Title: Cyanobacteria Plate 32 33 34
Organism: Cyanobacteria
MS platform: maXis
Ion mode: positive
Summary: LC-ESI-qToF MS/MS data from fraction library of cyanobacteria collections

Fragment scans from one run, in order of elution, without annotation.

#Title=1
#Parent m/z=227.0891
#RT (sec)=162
m/z	norm. int.
109.0998	14
127.0341	6
152.9928	7
193.1620	8
193.1954	10
227.0885	100
END

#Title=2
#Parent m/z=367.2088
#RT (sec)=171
m/z	norm. int.
109.1023	11
147.1097	5
149.0603	10
192.9933	8
207.1017	6
261.1264	12
287.1360	6
289.1367	14
305.1804	8
308.2027	10
317.1689	10
332.1934	6
365.1402	5
365.1922	8
367.2087	100
END

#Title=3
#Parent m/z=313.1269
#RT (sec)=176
m/z	norm. int.
121.0689	1
123.0761	1
131.0832	3
133.0717	2
149.0581	3
179.1087	1
209.0793	13
210.0826	1
213.0739	5
237.1056	1
251.1658	2
265.1451	2
269.0992	1
271.0783	1
275.1626	2
293.1736	1
311.1844	1
313.1261	100
END

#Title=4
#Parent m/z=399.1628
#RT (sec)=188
m/z	norm. int.
161.0976	7
197.1273	7
209.0798	13
225.1104	8
237.1074	7
295.1173	7
296.1177	8
361.1457	5
379.1599	13
397.1854	16
397.2371	6
399.1627	100
END

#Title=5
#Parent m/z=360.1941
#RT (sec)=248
m/z	norm. int.
359.2419	13
360.1230	2
360.1936	100
END

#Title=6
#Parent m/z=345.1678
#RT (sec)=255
m/z	norm. int.
163.0696	10
163.1097	10
173.0945	8
177.1347	6
263.1628	25
285.1614	6
343.2290	7
345.1669	100
END

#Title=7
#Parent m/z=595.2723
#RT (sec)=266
m/z	norm. int.
309.1858	4
319.1567	4
339.1902	6
595.2721	100
END

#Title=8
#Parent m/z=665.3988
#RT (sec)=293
m/z	norm. int.
145.0236	7
173.0536	6
187.0717	5
188.0760	7
203.0722	4
227.1030	30
228.0970	6
229.0883	7
231.0958	4
261.1068	5
267.1323	10
268.1415	16
269.1491	4
285.1412	19
286.1428	8
303.1838	7
333.2061	4
337.1666	6
355.1843	100
356.1874	39
357.1955	7
665.3981	5
END

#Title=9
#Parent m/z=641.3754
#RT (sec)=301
m/z	norm. int.
133.0629	5
206.1269	11
207.0990	28
208.1044	4
247.1314	5
287.1614	12
315.1930	15
333.2040	100
334.2070	20
END

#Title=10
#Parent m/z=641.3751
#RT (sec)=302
m/z	norm. int.
133.0618	6
206.1281	11
207.0996	20
223.1309	3
238.1147	3
246.1568	4
247.1306	22
287.1634	16
315.1922	20
333.2043	100
334.2070	14
349.1671	3
END

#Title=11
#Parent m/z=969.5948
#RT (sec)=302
m/z	norm. int.
229.0760	10
247.0870	10
251.0923	12
259.0859	10
269.1067	33
273.0984	12
285.0971	12
287.1146	24
291.1277	23
309.1352	28
331.1575	48
332.1566	18
347.1526	13
349.1694	100
350.1740	26
367.1800	38
368.1799	10
385.1937	12
463.2382	12
543.2997	18
641.3739	13
642.3779	12
END

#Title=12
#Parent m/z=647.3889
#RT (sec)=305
m/z	norm. int.
133.0654	7
207.0986	29
208.0998	7
246.1552	6
247.1300	72
247.1607	8
248.1331	30
249.1352	6
287.1622	11
288.1633	8
292.1325	5
315.1959	32
316.1991	14
333.2027	100
334.2076	77
335.2114	20
337.1065	47
337.1758	41
338.1119	12
338.1787	10
341.2038	6
423.1874	6
END

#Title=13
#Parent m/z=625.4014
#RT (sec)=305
m/z	norm. int.
247.1265	4
293.2117	4
315.1937	100
316.1968	30
317.2069	3
331.1577	4
333.2006	12
334.2104	4
337.1017	5
337.1698	4
349.1686	5
355.1855	6
622.0306	14
623.0292	9
END

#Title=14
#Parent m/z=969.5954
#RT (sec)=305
m/z	norm. int.
229.0709	9
247.0842	7
251.0950	7
267.0895	13
269.1047	22
270.1135	7
279.1247	11
285.1016	11
287.1167	11
291.1244	9
309.1395	10
331.1576	38
337.1685	7
349.1671	100
350.1730	18
355.1799	12
367.1808	29
435.1985	8
543.2941	31
544.3016	11
623.3582	8
641.3663	13
END

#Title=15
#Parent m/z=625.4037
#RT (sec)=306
m/z	norm. int.
247.1340	9
293.2130	4
313.1013	3
313.1825	6
315.1919	100
316.1928	24
317.2147	4
331.1613	6
333.2035	12
337.1055	4
349.1686	4
355.1845	3
357.2007	3
622.0282	25
623.0320	8
END

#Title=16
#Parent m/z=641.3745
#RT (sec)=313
m/z	norm. int.
207.0980	18
207.1370	3
246.1575	3
247.1315	21
248.1371	4
263.1242	3
281.1099	3
287.1606	18
295.1182	9
313.2045	5
315.1936	13
316.2008	5
333.2041	100
334.2093	14
337.1013	4
363.1897	3
367.1777	4
368.1855	4
373.2045	3
641.3677	4
END

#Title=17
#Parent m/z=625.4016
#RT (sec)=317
m/z	norm. int.
315.1920	100
316.1923	20
333.2013	5
335.2104	8
337.1030	11
337.1778	8
346.2015	8
357.2060	6
477.9994	6
540.0011	8
622.0350	32
623.2997	38
END

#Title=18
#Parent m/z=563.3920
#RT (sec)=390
m/z	norm. int.
313.2113	2
533.3740	5
561.3879	3
563.3921	100
END

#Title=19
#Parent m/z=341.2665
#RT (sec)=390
m/z	norm. int.
163.0755	7
255.1342	4
331.2092	4
341.2650	100
END

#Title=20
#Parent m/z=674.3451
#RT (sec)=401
m/z	norm. int.
239.1402	5
267.1355	6
290.1491	4
344.1569	6
362.1668	14
375.1278	7
408.1564	35
446.2446	11
447.2404	6
628.3495	8
674.3436	100
END

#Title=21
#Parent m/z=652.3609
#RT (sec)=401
m/z	norm. int.
142.0302	11
155.0852	4
166.1242	5
193.1303	6
201.0693	16
202.0720	7
269.1299	45
270.1382	18
271.1259	4
271.1542	7
297.1273	100
297.1696	5
298.1310	19
337.0998	8
423.1978	6
652.3606	6
END

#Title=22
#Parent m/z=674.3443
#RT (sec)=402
m/z	norm. int.
165.0220	5
181.0639	5
208.0990	4
209.1091	3
210.0224	8
210.1074	4
239.1364	3
267.1313	4
289.1765	9
305.1460	4
305.1689	4
319.1039	4
362.1662	16
388.2086	5
408.1553	37
408.2144	4
409.1627	7
446.2526	13
447.2470	9
628.3507	6
629.3556	4
674.3445	100
END

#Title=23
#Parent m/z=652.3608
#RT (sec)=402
m/z	norm. int.
100.1129	6
142.0309	12
155.0806	8
166.1237	10
201.0671	29
203.0726	3
269.1318	54
270.1354	10
297.1261	100
298.1284	19
299.1207	6
301.2106	5
337.1046	4
338.1065	4
423.1857	5
END

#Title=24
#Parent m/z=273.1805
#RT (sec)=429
m/z	norm. int.
103.0772	2
109.1000	4
110.1051	2
123.1161	6
138.1349	5
193.1996	5
194.1983	9
197.1208	2
212.2084	3
229.2162	3
230.2218	12
231.2206	3
271.3162	7
273.1798	100
END

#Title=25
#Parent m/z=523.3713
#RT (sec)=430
m/z	norm. int.
273.1800	100
274.1834	20
297.1803	8
523.3715	37
END

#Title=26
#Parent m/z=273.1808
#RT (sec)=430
m/z	norm. int.
110.1024	3
123.1156	5
124.1198	3
193.1980	2
194.1993	11
195.2053	2
229.2158	10
230.2169	18
231.2224	3
232.0688	3
247.2239	3
248.2306	2
273.1803	100
END

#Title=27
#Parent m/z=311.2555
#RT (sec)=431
m/z	norm. int.
135.0824	3
141.1042	5
171.0855	4
273.1801	8
285.1751	5
293.1956	5
303.1800	14
311.2560	100
END

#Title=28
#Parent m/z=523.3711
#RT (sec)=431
m/z	norm. int.
187.1427	3
273.1799	100
274.1847	15
297.1808	6
327.1969	3
523.3728	49
END

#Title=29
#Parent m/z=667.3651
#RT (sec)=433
m/z	norm. int.
339.2542	8
340.2519	9
351.2457	7
352.2558	8
355.2766	5
665.3912	4
667.3639	100
END

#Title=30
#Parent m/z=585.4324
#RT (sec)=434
m/z	norm. int.
186.1044	3
273.1785	14
304.1890	3
337.1009	22
337.2711	4
338.1062	3
339.2562	4
355.1691	14
355.2820	16
361.1592	5
379.1665	5
585.4324	100
END

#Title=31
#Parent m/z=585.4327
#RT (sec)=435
m/z	norm. int.
254.1006	5
273.1801	12
319.1543	5
337.1031	39
338.1059	6
339.2481	6
355.1696	14
355.2834	31
356.2859	11
379.1621	6
585.4338	100
END

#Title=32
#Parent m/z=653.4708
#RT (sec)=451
m/z	norm. int.
207.9889	7
259.1683	5
301.2074	4
321.2387	5
323.1957	100
324.1997	18
325.2105	3
327.2271	5
347.1894	3
353.2659	11
376.1731	15
377.1773	4
595.2901	6
END

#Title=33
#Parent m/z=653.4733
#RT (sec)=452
m/z	norm. int.
207.9867	6
214.1348	4
225.9969	5
259.1800	7
317.1756	4
321.2377	5
323.1952	100
324.1996	20
325.2041	4
335.2003	4
347.1854	6
352.2497	4
353.2646	17
354.2739	5
376.1753	16
377.1716	7
595.3068	4
651.4263	4
END

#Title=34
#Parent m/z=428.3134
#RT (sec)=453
m/z	norm. int.
347.2766	4
353.2658	4
396.2921	5
426.2674	5
428.3140	100
END

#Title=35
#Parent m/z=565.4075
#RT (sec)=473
m/z	norm. int.
237.1026	2
261.1037	2
535.4013	2
536.3967	2
563.4881	2
565.4072	100
END

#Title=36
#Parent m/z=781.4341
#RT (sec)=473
m/z	norm. int.
353.2667	3
369.2982	4
425.2205	4
454.1596	4
493.2718	3
539.2800	2
607.3647	3
608.3547	4
781.4350	100
END

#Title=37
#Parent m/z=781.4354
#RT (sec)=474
m/z	norm. int.
369.2988	16
374.2223	5
451.3102	6
781.4337	100
END

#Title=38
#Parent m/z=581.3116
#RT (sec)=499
m/z	norm. int.
121.1033	3
172.0962	4
325.2103	5
435.2175	3
437.2344	4
449.2335	3
466.2723	3
467.2808	6
479.2496	5
493.2608	4
509.2927	8
537.2878	5
538.2842	6
552.2689	5
553.2725	3
553.3173	4
554.3244	3
563.2997	3
579.4255	5
581.3111	100
END

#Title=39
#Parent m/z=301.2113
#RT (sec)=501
m/z	norm. int.
109.0973	4
110.1093	7
221.2282	4
222.2291	11
240.2391	5
257.2462	6
258.2491	8
301.2121	100
END

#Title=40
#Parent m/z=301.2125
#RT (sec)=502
m/z	norm. int.
96.0885	2
103.0779	2
109.0988	3
110.1037	3
111.1149	2
127.1494	2
151.1510	2
166.1697	2
220.2142	2
221.2236	5
222.2292	17
223.2318	4
239.2324	2
240.2417	3
245.2212	3
257.2515	2
258.2523	15
259.2545	5
276.2625	3
301.2119	100
END

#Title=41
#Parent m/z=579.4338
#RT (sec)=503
m/z	norm. int.
301.2106	100
302.2151	14
323.1937	6
323.2885	5
325.2109	56
326.2140	14
327.2246	6
423.2534	4
479.2352	4
537.2842	9
552.2652	3
553.3157	3
563.3039	4
577.3903	3
579.4325	58
END

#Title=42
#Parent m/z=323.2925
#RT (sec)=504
m/z	norm. int.
237.2255	3
280.2288	5
321.2428	10
323.2923	100
END

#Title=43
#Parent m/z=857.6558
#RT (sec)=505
m/z	norm. int.
159.0787	6
301.2118	100
302.2132	20
579.4335	4
601.5239	6
857.6577	27
END

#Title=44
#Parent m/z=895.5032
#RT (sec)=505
m/z	norm. int.
115.0738	7
301.2105	33
302.2148	6
325.2086	5
407.1821	5
579.4323	14
580.4322	7
641.3866	4
721.4120	4
895.5025	100
END

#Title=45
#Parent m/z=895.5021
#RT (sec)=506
m/z	norm. int.
301.2098	43
302.2174	7
337.1028	5
340.2923	4
567.4229	5
579.4319	41
580.4355	9
895.5023	100
END

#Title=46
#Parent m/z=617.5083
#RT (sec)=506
m/z	norm. int.
301.2105	100
302.2130	14
303.1518	9
303.2177	5
337.1045	11
338.1122	3
339.2887	44
340.2892	7
361.1862	5
361.2680	9
362.2723	5
363.1854	4
540.0115	3
615.3821	4
END

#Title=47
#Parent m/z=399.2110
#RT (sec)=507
m/z	norm. int.
296.2910	4
315.1584	4
361.2430	6
397.2971	5
399.2107	100
END

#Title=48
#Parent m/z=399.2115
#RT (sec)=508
m/z	norm. int.
130.1586	8
205.0199	5
252.2298	4
254.0927	4
297.3030	4
339.2811	4
364.3553	4
365.2990	4
369.1942	8
399.2118	100
END

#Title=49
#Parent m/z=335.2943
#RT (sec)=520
m/z	norm. int.
210.0692	27
297.3242	33
333.2676	44
335.2943	100
END

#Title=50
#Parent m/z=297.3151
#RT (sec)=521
m/z	norm. int.
109.1014	4
111.1172	4
151.1497	4
221.2247	4
239.2367	16
257.2476	100
258.2495	18
275.2573	20
276.2594	4
END

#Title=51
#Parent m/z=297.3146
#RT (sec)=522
m/z	norm. int.
97.1024	4
109.1008	3
173.1531	3
221.2273	5
239.2372	15
240.2424	5
257.2471	100
258.2512	17
275.2570	21
276.2571	4
END

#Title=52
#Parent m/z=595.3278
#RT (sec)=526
m/z	norm. int.
165.1129	16
177.0909	4
421.2443	6
437.2646	5
457.3513	5
482.2912	5
493.2484	8
507.2738	5
523.3054	4
551.3058	11
552.3013	6
563.3137	5
567.3307	8
568.3304	5
577.3091	5
580.3024	4
593.2996	5
593.4141	7
595.3273	100
END

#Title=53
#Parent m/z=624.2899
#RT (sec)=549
m/z	norm. int.
329.1722	14
449.2428	10
459.2240	12
476.2131	11
485.2292	12
487.2332	13
503.2478	26
508.2883	10
515.2483	12
518.2237	19
535.2697	29
540.0073	12
545.2529	35
546.2577	24
547.2596	16
564.2740	19
573.2581	18
591.2576	15
605.2766	15
606.2797	16
622.0295	75
624.2877	100
END

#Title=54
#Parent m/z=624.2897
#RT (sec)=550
m/z	norm. int.
407.2221	14
421.2403	18
459.2244	18
475.2157	14
476.2163	23
486.2053	17
503.2450	26
504.2404	14
515.2480	15
516.2445	13
535.2682	21
536.2752	16
545.2551	81
563.2642	14
564.2703	14
573.2527	29
574.2433	16
591.2537	16
605.2700	30
606.2734	15
622.0250	64
624.2896	100
END

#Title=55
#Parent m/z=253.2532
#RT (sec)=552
m/z	norm. int.
172.0970	100
173.1006	15
186.1073	9
194.0796	11
238.2533	20
END

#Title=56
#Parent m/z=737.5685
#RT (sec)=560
m/z	norm. int.
255.1777	3
337.1055	3
513.3734	2
735.4683	2
737.5698	100
END

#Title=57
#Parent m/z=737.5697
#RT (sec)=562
m/z	norm. int.
145.0992	1
149.0880	1
457.3361	2
513.3976	2
737.5699	100
END

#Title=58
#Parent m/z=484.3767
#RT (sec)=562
m/z	norm. int.
172.0956	16
229.2145	6
254.1003	16
409.3169	6
440.3323	5
484.3751	100
END

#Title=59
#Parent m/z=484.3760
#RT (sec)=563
m/z	norm. int.
172.0955	11
187.1115	7
254.0979	8
484.3764	100
END

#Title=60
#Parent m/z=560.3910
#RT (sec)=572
m/z	norm. int.
151.1328	9
255.1404	5
448.2708	5
560.3896	100
END
